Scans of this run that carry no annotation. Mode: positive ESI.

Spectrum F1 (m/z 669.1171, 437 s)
62.9927 <20>
89.9442 <20>
157.9046 <20>
200.8056 <20>
208.0958 <20>
228.1107 <20>
275.1467 <20>
308.0992 <20>
312.0438 <20>
326.7586 <20>
329.9827 <20>
331.0123 <20>
346.0580 <100>
362.2161 <20>
379.0082 <20>
408.0136 <20>
408.9793 <40>
451.4700 <20>
453.2275 <20>
469.8506 <20>
507.0348 <20>
511.2778 <17>
511.3922 <17>
511.5988 <17>
513.4377 <17>
514.2916 <17>
539.3403 <20>
554.2729 <20>
571.2117 <20>
592.0383 <20>
595.8126 <20>
629.2242 <40>
629.3617 <40>
634.7427 <20>
667.2849 <20>
669.1268 <60>

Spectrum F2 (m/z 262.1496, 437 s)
56.0542 <4>
57.0742 <4>
58.0733 <5>
59.0574 <4>
60.0802 <5>
70.0310 <10>
71.0745 <21>
84.0839 <80>
85.0324 <5>
86.0984 <79>
88.0220 <5>
98.9896 <10>
110.0784 <5>
124.0397 <5>
124.9822 <5>
128.0456 <5>
129.1038 <5>
130.0540 <5>
139.0895 <5>
157.1004 <5>
158.9554 <26>
160.0861 <5>
166.0711 <10>
166.9597 <10>
184.9738 <100>
188.8877 <4>
193.8725 <4>
194.0526 <4>
199.1324 <4>
202.9863 <21>
208.9604 <5>
218.2272 <5>
221.8168 <5>
222.7870 <5>
235.1325 <5>
244.0488 <10>

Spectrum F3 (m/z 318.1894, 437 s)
46.0661 <75>
70.0663 <50>
71.0721 <50>
81.0334 <25>
84.0864 <50>
86.0945 <50>
88.0932 <25>
95.0598 <25>
100.0791 <25>
103.0533 <25>
110.0770 <25>
111.0597 <50>
112.0914 <50>
115.0900 <50>
116.0736 <100>
120.0883 <25>
126.0608 <25>
129.1069 <25>
133.1008 <25>
139.0514 <50>
142.0654 <25>
144.0843 <25>
147.0857 <50>
148.0947 <25>
156.0751 <25>
158.0937 <75>
172.0812 <25>
176.1012 <25>
186.1243 <50>
203.1606 <100>
231.1114 <50>
246.1941 <50>
257.1740 <50>
273.1689 <50>
301.1651 <75>
318.1860 <100>

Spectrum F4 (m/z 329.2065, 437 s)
60.0563 <28>
70.0675 <93>
72.0804 <6>
97.0778 <3>
98.9855 <28>
100.0566 <3>
112.0869 <16>
113.0770 <3>
114.1061 <15>
115.0930 <10>
116.0751 <29>
127.0885 <94>
130.1005 <6>
137.0764 <3>
140.0858 <7>
152.0856 <11>
155.0865 <43>
157.1163 <5>
158.0955 <28>
169.1149 <5>
175.1216 <100>
195.1210 <6>
212.1437 <6>
213.1355 <9>
215.1180 <32>
249.1445 <6>
250.1726 <10>
255.1586 <31>
272.1826 <6>
276.1571 <6>
287.1785 <5>
293.1826 <6>
294.1628 <6>
295.1591 <6>
312.1780 <24>
329.2047 <79>

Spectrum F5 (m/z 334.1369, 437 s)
47.0056 <15>
60.0563 <30>
70.0675 <100>
84.0503 <30>
88.0405 <15>
91.0606 <15>
98.9868 <30>
100.0524 <15>
102.0570 <30>
115.0915 <15>
116.0736 <30>
119.0909 <15>
121.0126 <15>
123.0541 <15>
124.0632 <15>
127.0917 <76>
130.0540 <45>
134.0477 <15>
136.0729 <15>
137.0715 <30>
141.0739 <15>
142.0554 <15>
147.0840 <76>
155.0812 <15>
158.0919 <15>
168.0711 <15>
169.1204 <15>
175.1216 <76>
186.0898 <15>
188.0581 <30>
208.1526 <30>
215.1200 <45>
236.1529 <30>
255.1586 <30>
312.1756 <30>
329.2072 <61>

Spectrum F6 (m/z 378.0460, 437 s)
63.0407 <33>
74.0638 <33>
84.0864 <33>
97.0418 <33>
102.0400 <33>
110.0770 <67>
112.0631 <33>
115.0885 <33>
120.0667 <67>
122.0770 <33>
123.0775 <33>
130.0572 <33>
135.0813 <100>
156.0822 <33>
163.0443 <67>
166.0838 <67>
174.0409 <33>
179.1110 <100>
183.0084 <67>
185.0330 <33>
193.0320 <33>
195.1033 <33>
203.0504 <33>
210.0731 <33>
211.0479 <33>
223.0913 <33>
231.1114 <33>
239.0405 <33>
294.0567 <33>
297.1035 <33>
303.0166 <33>
307.7343 <33>
312.0638 <67>
325.1755 <33>
350.0198 <33>
369.1202 <33>

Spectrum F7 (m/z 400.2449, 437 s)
70.0663 <22>
72.0816 <15>
84.0826 <15>
97.0390 <15>
102.0656 <15>
106.0551 <15>
110.0799 <15>
112.0884 <15>
115.0417 <15>
127.0932 <15>
136.0696 <15>
136.9317 <15>
137.0698 <15>
138.0522 <7>
154.0556 <7>
155.0865 <15>
157.1075 <7>
158.0972 <7>
175.1216 <22>
196.9608 <65>
229.1393 <15>
232.0823 <15>
237.1431 <15>
238.9710 <15>
239.1187 <15>
250.1059 <15>
251.1026 <36>
254.1740 <15>
298.9960 <29>
311.1931 <15>
312.1805 <15>
329.2047 <29>
364.1339 <15>
365.2343 <15>
383.2170 <22>
400.2474 <100>

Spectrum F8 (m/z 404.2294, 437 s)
70.0675 <50>
74.9323 <25>
83.0625 <25>
84.0826 <100>
102.0613 <50>
112.0572 <25>
123.0572 <25>
129.1102 <50>
130.0524 <25>
136.0795 <25>
136.9317 <50>
139.0878 <25>
147.1164 <50>
155.0532 <25>
156.0874 <25>
169.0911 <25>
181.8808 <25>
192.0083 <25>
198.0689 <25>
212.1150 <50>
213.1007 <25>
223.0808 <25>
232.1038 <25>
240.1456 <50>
241.0852 <25>
248.0941 <25>
250.1081 <25>
251.0781 <25>
258.1508 <50>
270.0283 <50>
272.0180 <50>
369.1823 <50>
377.7727 <50>
386.2244 <100>
387.2000 <75>
400.2586 <50>

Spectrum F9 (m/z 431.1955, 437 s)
54.0418 <17>
70.0675 <100>
84.0839 <20>
88.0497 <20>
122.0677 <40>
132.9841 <20>
136.0664 <20>
141.0855 <20>
166.0512 <40>
169.1021 <20>
170.0556 <20>
194.0996 <40>
201.0906 <20>
212.1048 <20>
214.1338 <20>
227.0635 <20>
230.1190 <20>
235.0937 <20>
240.1107 <20>
245.0818 <40>
251.1249 <20>
262.1538 <20>
268.1264 <20>
284.1144 <20>
285.0414 <20>
285.1791 <20>
287.3166 <20>
292.0959 <40>
304.9867 <17>
306.8253 <17>
310.1007 <20>
369.1256 <20>
386.2161 <20>
387.2055 <20>
390.0758 <20>
413.1938 <20>

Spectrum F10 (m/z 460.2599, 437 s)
57.0200 <50>
70.0639 <50>
74.9420 <50>
102.0585 <50>
105.0156 <50>
126.0481 <50>
129.1022 <100>
130.0957 <50>
133.0181 <50>
147.1095 <50>
152.0579 <100>
157.0986 <50>
184.0784 <50>
185.0980 <100>
209.0945 <50>
211.0724 <50>
213.0925 <100>
216.1354 <100>
227.1059 <50>
234.1143 <50>
240.1543 <50>
245.1698 <50>
256.8946 <100>
258.1621 <100>
286.1078 <50>
287.9936 <50>
288.0985 <50>
310.1106 <50>
331.0969 <50>
341.9970 <50>
355.7433 <50>
359.1869 <50>
373.2221 <100>
399.2021 <50>
400.0085 <50>
431.1800 <100>

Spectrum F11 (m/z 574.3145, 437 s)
60.0486 <33>
70.0675 <33>
84.0478 <33>
86.1023 <33>
99.8992 <33>
101.0769 <33>
110.0740 <33>
136.0598 <33>
173.1373 <33>
178.0536 <33>
202.1223 <33>
215.2355 <33>
240.1412 <67>
273.1317 <33>
274.0941 <33>
288.0961 <33>
292.1343 <33>
313.1596 <33>
323.1184 <33>
339.1700 <33>
352.2055 <33>
385.2032 <33>
402.0179 <33>
428.0515 <33>
442.1957 <33>
454.2905 <100>
455.2285 <33>
459.2283 <33>
460.2559 <100>
472.1995 <33>
498.2570 <33>
509.3066 <33>
512.8173 <33>
522.2615 <33>
525.0981 <33>
530.0434 <33>

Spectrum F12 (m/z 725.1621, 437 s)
41.0287 <14>
70.0616 <14>
72.0804 <14>
104.1160 <14>
140.9804 <14>
159.1309 <14>
184.0765 <100>
230.1019 <14>
288.0222 <14>
306.0995 <14>
323.1563 <14>
362.0237 <28>
364.0803 <14>
367.8011 <14>
378.0951 <14>
386.0642 <42>
391.1841 <14>
423.7706 <14>
480.3393 <14>
513.0910 <14>
519.2341 <14>
539.9348 <12>
541.8174 <12>
542.9467 <12>
543.3331 <12>
545.0051 <12>
546.6238 <12>
549.2489 <12>
556.2437 <14>
597.2992 <14>
598.8492 <14>
602.0485 <14>
603.0006 <14>
614.0318 <14>
626.2914 <28>
684.0084 <14>

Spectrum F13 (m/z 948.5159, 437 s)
184.0860 <1>
815.9489 <1>
948.5139 <100>

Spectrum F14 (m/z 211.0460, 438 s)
40.0346 <100>
42.0212 <86>
43.0173 <86>
47.0297 <86>
47.9400 <86>
67.9972 <86>
70.0674 <100>
88.8930 <100>
108.0486 <100>
109.9988 <100>
130.0716 <100>
138.9933 <86>
140.0591 <86>
140.8352 <86>
143.0235 <86>
147.0941 <86>
149.0625 <86>
150.9473 <100>
153.2003 <86>
153.9091 <86>
157.0299 <86>
159.9616 <86>
163.9697 <86>
165.1180 <100>
166.1091 <86>
166.8435 <86>
168.1585 <86>
169.1623 <86>
170.1270 <86>
170.9602 <86>
171.8913 <86>
172.0977 <86>
174.1020 <86>
178.9718 <86>
184.0860 <100>
194.7717 <100>

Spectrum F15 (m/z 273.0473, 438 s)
43.0200 <25>
56.0531 <25>
67.0422 <25>
70.0710 <75>
71.0674 <50>
72.0493 <25>
76.0287 <25>
83.0522 <25>
93.0372 <75>
97.0334 <25>
98.0369 <25>
98.9882 <50>
115.0432 <25>
116.0720 <25>
121.0326 <100>
124.0585 <25>
135.1678 <25>
139.0464 <25>
142.0369 <25>
158.0618 <75>
175.1253 <50>
181.9509 <25>
193.0944 <25>
194.8403 <21>
196.1746 <21>
198.1895 <21>
200.8654 <21>
201.9324 <21>
203.9646 <50>
204.2537 <21>
211.0927 <25>
227.1248 <25>
228.0959 <25>
240.9062 <25>
255.1136 <25>
256.1697 <25>

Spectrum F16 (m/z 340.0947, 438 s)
44.0521 <4>
76.0397 <7>
84.0464 <36>
85.0414 <28>
86.0253 <4>
99.0567 <6>
110.0651 <4>
113.0381 <17>
123.0587 <6>
127.0536 <6>
130.0524 <36>
131.0479 <100>
135.0584 <4>
136.0647 <7>
136.9349 <7>
145.0677 <10>
153.0698 <10>
155.0864 <41>
156.0751 <6>
181.0648 <62>
182.0741 <4>
193.0358 <19>
196.9568 <7>
199.0808 <41>
202.0263 <6>
211.0376 <6>
229.0371 <4>
256.1090 <18>
259.0479 <4>
265.0584 <7>

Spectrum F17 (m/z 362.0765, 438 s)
70.0686 <60>
73.0933 <40>
84.0464 <40>
86.0984 <60>
98.0216 <40>
130.0540 <60>
131.0511 <60>
147.0822 <40>
150.0800 <60>
152.0370 <60>
155.0812 <40>
156.0926 <20>
159.0723 <20>
166.0584 <20>
167.0505 <20>
171.0705 <20>
177.0349 <20>
177.2182 <20>
178.9981 <20>
181.0648 <40>
195.0777 <100>
208.1769 <20>
210.1118 <20>
217.0702 <40>
221.0660 <20>
223.0702 <40>
229.0903 <20>
229.9590 <20>
233.0209 <20>
245.0905 <20>
247.9900 <40>
257.1130 <40>
278.0848 <60>
287.0426 <40>
296.0941 <80>
362.0798 <40>

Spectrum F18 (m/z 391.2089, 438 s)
60.0454 <11>
70.0663 <17>
72.0577 <6>
95.0611 <17>
102.0542 <11>
105.0675 <11>
112.0899 <11>
135.8205 <6>
142.8554 <6>
147.1180 <6>
148.0656 <11>
149.0248 <57>
152.0388 <6>
153.0681 <6>
157.1092 <11>
159.0776 <6>
167.0305 <6>
169.0618 <6>
175.1290 <11>
182.0836 <6>
183.1300 <17>
184.1146 <6>
195.0797 <11>
199.1264 <11>
212.1190 <6>
217.0909 <6>
227.1206 <76>
244.1387 <22>
245.0838 <11>
262.1583 <80>
287.1474 <22>
304.1797 <11>
345.1933 <11>
361.2005 <11>
374.1810 <22>
391.2145 <100>

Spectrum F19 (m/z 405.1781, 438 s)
41.0295 <20>
70.0686 <20>
72.0816 <20>
74.8958 <20>
84.0464 <100>
97.0307 <40>
102.0627 <20>
112.9172 <20>
120.0867 <20>
129.0782 <20>
136.0679 <20>
148.0622 <20>
149.0265 <40>
167.0886 <20>
175.1197 <40>
195.0856 <20>
203.0804 <20>
212.1108 <40>
227.1206 <20>
230.1125 <20>
240.1128 <40>
241.0894 <60>
241.8516 <20>
246.0903 <20>
256.1202 <20>
258.1213 <40>
259.0863 <20>
262.1628 <40>
266.7129 <20>
270.1252 <20>
290.1511 <40>
291.1718 <20>
298.8622 <20>
304.1600 <40>
387.2219 <60>
391.2145 <40>

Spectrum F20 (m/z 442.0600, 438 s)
97.0320 <11>
152.0596 <100>
199.8827 <5>
274.1243 <5>

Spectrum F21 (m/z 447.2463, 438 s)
57.0699 <20>
68.0482 <20>
70.0651 <40>
71.0875 <40>
85.1140 <20>
112.0512 <100>
120.0759 <20>
129.0989 <20>
148.0536 <20>
149.0282 <20>
152.0613 <40>
169.1185 <20>
177.0106 <20>
186.1108 <20>
210.7886 <20>
212.0740 <20>
213.0965 <20>
214.0844 <20>
221.0910 <20>
225.0898 <20>
226.0924 <20>
259.0660 <20>
272.1361 <20>
273.0132 <20>
273.1293 <20>
301.0869 <20>
309.6973 <20>
313.9185 <20>
314.0729 <20>
315.1897 <20>
332.1511 <20>
343.0217 <20>
344.1340 <20>
359.1787 <20>
385.1230 <20>
447.2397 <100>

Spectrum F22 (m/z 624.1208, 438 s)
40.9099 <4>
60.9823 <4>
70.8957 <4>
71.9218 <4>
96.0916 <4>
97.0237 <4>
130.0892 <4>
152.0596 <100>
185.0960 <4>
206.9661 <4>
219.1873 <4>
221.0890 <8>
237.0910 <4>
247.0945 <4>
285.8035 <4>
290.6900 <4>
295.1131 <4>
328.1879 <4>
364.0801 <65>
365.2100 <4>
369.1362 <8>
374.2598 <4>
381.6613 <4>
398.2226 <4>
402.0402 <4>
403.3629 <4>
447.2486 <8>
450.0140 <4>
456.7739 <8>
461.9909 <4>
470.2042 <4>
522.2935 <4>
535.0538 <4>
546.0224 <4>
606.3248 <4>
607.1591 <4>

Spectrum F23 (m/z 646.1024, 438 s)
72.0899 <7>
97.0320 <7>
136.0761 <7>
152.0665 <7>
174.0390 <13>
179.8396 <7>
229.8993 <7>
235.0053 <20>
255.9763 <7>
272.1848 <7>
364.0801 <13>
366.1371 <7>
380.8847 <7>
385.0623 <13>
386.0613 <100>
387.9690 <7>
391.6788 <7>
398.2226 <7>
432.3537 <7>
442.9672 <13>
446.3723 <7>
471.4026 <6>
484.0176 <34>
488.7659 <7>
517.1321 <13>
517.5508 <7>
548.0900 <7>
586.0693 <7>
597.3299 <7>
605.0140 <7>
612.1802 <7>
624.1898 <7>
624.3759 <7>
628.0262 <7>
635.3272 <7>
639.3790 <7>

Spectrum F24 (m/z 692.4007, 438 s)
72.0708 <5>
111.9723 <5>
154.9744 <5>
170.0024 <5>
185.8521 <5>
201.9364 <5>
274.0638 <5>
279.0770 <5>
286.1837 <9>
329.1790 <5>
375.1957 <5>
386.0641 <14>
410.0203 <5>
428.0106 <5>
449.9693 <5>
474.8691 <4>
484.0361 <4>
484.3732 <4>
485.5369 <4>
486.3269 <5>
489.4684 <4>
516.4579 <5>
523.8716 <5>
563.7295 <5>
588.7431 <5>
593.1023 <5>
608.8016 <5>
617.1837 <5>
630.6528 <5>
646.1772 <5>
646.3344 <5>
663.4532 <5>
675.3066 <5>
683.3761 <5>
683.8134 <5>
692.3956 <100>

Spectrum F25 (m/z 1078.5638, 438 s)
44.0540 <8>
108.9724 <8>
131.9924 <8>
208.8852 <15>
261.1490 <8>
337.9390 <8>
342.9149 <8>
444.2696 <15>
445.2121 <8>
474.1803 <8>
516.5538 <8>
534.2577 <8>
535.3920 <8>
543.4410 <8>
579.8225 <8>
591.3273 <8>
629.9048 <8>
647.1171 <8>
676.0482 <8>
683.8207 <8>
687.3680 <8>
689.3480 <8>
692.4103 <30>
692.8505 <15>
716.1183 <8>
724.0908 <8>
742.0428 <8>
790.3914 <8>
871.2628 <8>
874.8714 <8>
883.4888 <8>
896.3427 <8>
898.1108 <8>
923.6483 <8>
932.0087 <8>
1078.5637 <100>

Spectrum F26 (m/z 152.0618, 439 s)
44.0241 <6>
45.9507 <6>
48.9367 <6>
51.0431 <6>
53.9737 <6>
55.0288 <6>
58.0134 <6>
59.0099 <7>
63.0094 <6>
63.9814 <6>
64.9032 <6>
66.0506 <6>
68.0413 <6>
69.0221 <6>
73.9634 <6>
74.0698 <6>
74.9566 <6>
75.8817 <6>
77.0406 <6>
78.9606 <6>
79.0618 <13>
80.0270 <7>
82.0448 <6>
82.9818 <6>
83.0996 <6>
100.0032 <7>
106.0754 <7>
107.0750 <26>
108.0823 <7>
110.0401 <26>
119.1215 <7>
127.9836 <7>
129.1229 <7>
134.0623 <7>
135.0355 <100>
152.0613 <20>

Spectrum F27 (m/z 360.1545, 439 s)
70.0663 <100>
102.0585 <9>
109.0311 <5>
130.0540 <5>
134.0493 <7>
199.1165 <29>
227.1143 <7>
245.0861 <17>
263.0967 <5>
342.1426 <5>

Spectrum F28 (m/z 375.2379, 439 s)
97.0307 <6>
110.0386 <4>
135.0339 <5>
152.0631 <100>

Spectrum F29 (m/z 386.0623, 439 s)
46.0699 <4>
70.0651 <7>
99.0400 <4>
110.0740 <10>
112.0542 <4>
119.0126 <48>
120.9708 <50>
136.0647 <7>
136.9317 <4>
142.0269 <4>
152.0717 <4>
174.0446 <100>
195.0896 <4>
204.1493 <4>
235.0010 <14>
239.1166 <4>
266.1189 <4>
271.9971 <4>
273.0319 <4>
285.0153 <4>
294.1122 <4>
296.2200 <4>
306.0872 <7>
319.0514 <4>
324.7802 <4>
327.9971 <4>
352.1686 <4>
358.1808 <4>
365.3900 <4>
368.1299 <4>
369.1094 <4>
375.2285 <10>

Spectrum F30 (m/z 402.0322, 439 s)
44.0521 <33>
70.0639 <33>
71.0792 <33>
72.0875 <33>
79.9390 <33>
111.0774 <33>
112.0557 <67>
119.0126 <33>
120.9693 <67>
126.8304 <33>
129.1085 <33>
142.0286 <67>
153.1673 <33>
159.9368 <33>
174.0465 <100>
186.1109 <33>
190.0213 <33>
194.0800 <33>
207.2493 <33>
214.1215 <33>
235.0075 <33>
250.1103 <33>
251.1048 <67>
259.1385 <33>
262.0515 <33>
269.9729 <33>
277.0126 <33>
287.1261 <33>
287.9983 <100>
289.0654 <33>
300.9993 <33>
305.9815 <33>
330.9255 <67>
331.2094 <33>
333.1150 <33>
358.2340 <33>

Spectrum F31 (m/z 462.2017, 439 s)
44.0493 <16>
83.0663 <16>
84.0465 <33>
130.0524 <16>
134.0493 <25>
147.0686 <25>
167.0923 <8>
173.0652 <8>
175.1105 <8>
183.0692 <8>
190.0271 <8>
195.0857 <25>
205.0861 <41>
212.1170 <33>
213.0945 <16>
223.0745 <25>
230.1189 <25>
231.9346 <8>
235.1131 <8>
240.1064 <25>
241.0895 <33>
258.1192 <16>
266.1166 <16>
277.0804 <8>
284.0694 <8>
287.9959 <33>
294.1146 <8>
311.1360 <25>
312.1358 <25>
316.1211 <16>
319.2950 <8>
341.0283 <100>
402.0319 <41>
426.1839 <16>
429.1134 <16>
444.1839 <49>

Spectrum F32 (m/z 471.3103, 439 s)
70.0675 <10>
72.0852 <100>
97.0293 <10>
123.0572 <5>
136.0795 <5>
147.0789 <5>
157.0617 <5>
167.0832 <5>
170.0629 <5>
179.0508 <5>
199.0868 <5>
208.0695 <10>
208.9340 <5>
209.1087 <5>
210.8009 <5>
210.9765 <5>
225.0962 <26>
226.1559 <5>
237.1214 <5>
238.0832 <5>
239.0796 <10>
245.1037 <5>
255.1025 <5>
256.0798 <5>
258.1169 <5>
273.1201 <10>
291.1263 <10>
324.1549 <5>
325.2363 <10>
337.1207 <5>
350.0960 <5>
355.2080 <5>
361.1499 <5>
372.2372 <10>
435.1842 <10>
444.1987 <10>

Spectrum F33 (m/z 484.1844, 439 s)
42.0431 <25>
70.8886 <25>
71.0757 <25>
72.0840 <25>
92.0085 <25>
110.0681 <25>
112.0795 <25>
129.9370 <25>
147.0737 <25>
150.0766 <25>
150.9283 <25>
152.0579 <75>
157.1163 <50>
174.0428 <25>
189.0596 <25>
208.1912 <25>
212.1252 <25>
223.0871 <25>
224.0894 <25>
225.0899 <50>
227.1101 <25>
231.0451 <25>
240.1325 <25>
244.0400 <25>
255.1137 <50>
263.0853 <25>
269.9151 <25>
272.1455 <75>
280.1040 <50>
309.9844 <50>
351.1513 <50>
355.0809 <50>
369.1445 <50>
424.0078 <100>
467.2469 <50>
471.3173 <50>

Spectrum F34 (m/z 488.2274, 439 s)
104.0472 <10>
156.0453 <10>
157.1022 <10>
161.9032 <10>
173.1022 <10>
183.0768 <10>
199.0749 <10>
205.0499 <10>
206.1098 <10>
209.1047 <20>
227.0783 <10>
238.8406 <10>
244.1739 <20>
245.0861 <10>
250.1059 <10>
262.1038 <10>
263.1013 <10>
272.1501 <20>
273.1271 <10>
286.2266 <10>
289.0391 <10>
291.9590 <10>
300.7238 <10>
304.7168 <10>
309.1214 <10>
319.1669 <10>
327.2035 <10>
332.9765 <10>
337.2729 <10>
338.1717 <10>
343.1780 <10>
347.1807 <40>
355.1180 <10>
424.0223 <20>
484.2589 <20>
488.2256 <100>

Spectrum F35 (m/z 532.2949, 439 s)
55.0184 <10>
60.9768 <10>
70.0663 <10>
84.0826 <10>
86.0984 <19>
89.0031 <10>
115.0206 <10>
119.1062 <10>
129.0782 <10>
143.0202 <50>
179.0470 <10>
184.0879 <19>
185.0885 <10>
189.9864 <10>
200.1212 <10>
221.2646 <10>
225.1131 <10>
228.9266 <10>
239.1535 <29>
240.1434 <19>
242.0790 <10>
257.1605 <19>
274.1965 <10>
329.2250 <19>
347.1833 <10>
351.1908 <10>
374.1431 <10>
381.9305 <10>
386.1885 <10>
404.1848 <10>
427.1389 <10>
451.9959 <10>
470.2074 <10>
488.2411 <19>
515.2899 <10>
532.2944 <100>

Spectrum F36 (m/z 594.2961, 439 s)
92.1272 <5>
155.0795 <5>
230.1509 <5>
235.1260 <5>
276.1758 <15>
288.0723 <5>
364.1527 <5>
369.2012 <5>
375.1359 <4>
375.2584 <4>
377.3412 <4>
378.0869 <4>
385.1397 <5>
391.2229 <10>
394.1610 <5>
404.1650 <5>
421.0439 <5>
438.8949 <4>
439.1393 <4>
439.8258 <4>
445.1025 <4>
445.8233 <4>
446.4883 <4>
479.2618 <25>
480.3239 <5>
519.7562 <5>
527.8713 <5>
532.1291 <5>
532.3041 <10>
554.7531 <5>
566.3621 <5>
574.8959 <5>
576.1804 <5>
586.6583 <5>
592.5003 <5>
594.2976 <100>

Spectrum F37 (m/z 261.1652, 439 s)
58.0005 <10>
61.0305 <21>
69.0360 <10>
69.9733 <10>
79.1105 <10>
80.9738 <31>
84.0838 <91>
85.0310 <41>
87.0476 <10>
91.0418 <10>
97.0403 <21>
98.9881 <100>
99.9834 <10>
109.0295 <10>
111.8444 <10>
120.0943 <10>
127.0424 <21>
128.0471 <10>
130.0827 <10>
139.0993 <10>
145.0558 <10>
156.0908 <10>
157.0104 <10>
168.9558 <10>
174.0018 <10>
225.0707 <10>
226.8494 <10>
240.9104 <10>
241.1177 <21>
241.7334 <10>
242.0307 <10>
243.2829 <10>
243.9476 <31>
244.1583 <21>
244.2616 <10>
245.1849 <10>

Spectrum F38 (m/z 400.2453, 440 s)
56.0510 <15>
69.0372 <15>
70.0662 <54>
97.0334 <22>
98.0368 <15>
98.9826 <22>
102.0569 <55>
103.0632 <15>
110.0783 <22>
127.0884 <30>
136.0646 <73>
137.0697 <30>
145.0338 <15>
155.0828 <37>
175.1233 <22>
196.9547 <30>
198.0944 <15>
225.1086 <15>
229.1348 <15>
237.1428 <15>
250.1057 <80>
251.1046 <83>
269.1627 <15>
277.1433 <15>
286.1717 <15>
293.1823 <15>
294.1649 <22>
299.0005 <22>
299.1148 <15>
301.2014 <15>
311.2027 <15>
312.1777 <15>
326.1972 <22>
329.2043 <100>
364.1362 <15>
383.2194 <30>

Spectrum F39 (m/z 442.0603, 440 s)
70.0662 <5>
97.0320 <10>
147.0787 <5>
152.0595 <100>
276.1522 <5>
294.1601 <5>
329.1992 <5>
400.2442 <10>

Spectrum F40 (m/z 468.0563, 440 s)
45.9164 <6>
64.9371 <6>
70.0686 <6>
80.9359 <6>
97.0320 <26>
111.0151 <6>
134.0378 <6>
134.9228 <13>
136.0679 <100>
147.1299 <6>
152.0595 <74>
171.0833 <19>
202.8800 <6>
208.1545 <6>
219.0228 <6>
236.0080 <6>
243.9695 <6>
260.9172 <6>
289.0030 <5>
292.1028 <6>
293.3339 <5>
293.9914 <13>
295.0260 <5>
298.0584 <6>
298.9933 <6>
327.9917 <6>
330.2379 <6>
335.0489 <6>
336.1457 <5>
348.0817 <32>
370.0573 <6>
387.7169 <6>
408.0361 <26>
433.7572 <6>
460.8103 <6>
463.3056 <6>

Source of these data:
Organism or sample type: Homo sapiens
Mass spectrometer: ABI Sciex 6600 TripleTOF
Strain: MCF-7
Genotype: YEATS8 knockdown
Material: breast cancer cells
Run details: sample source: MCF-7 cell; chromatography: Reversed phase; ACQUITY UPLC BEH Amide (100 x 2.1mm,1.7um)
Dataset: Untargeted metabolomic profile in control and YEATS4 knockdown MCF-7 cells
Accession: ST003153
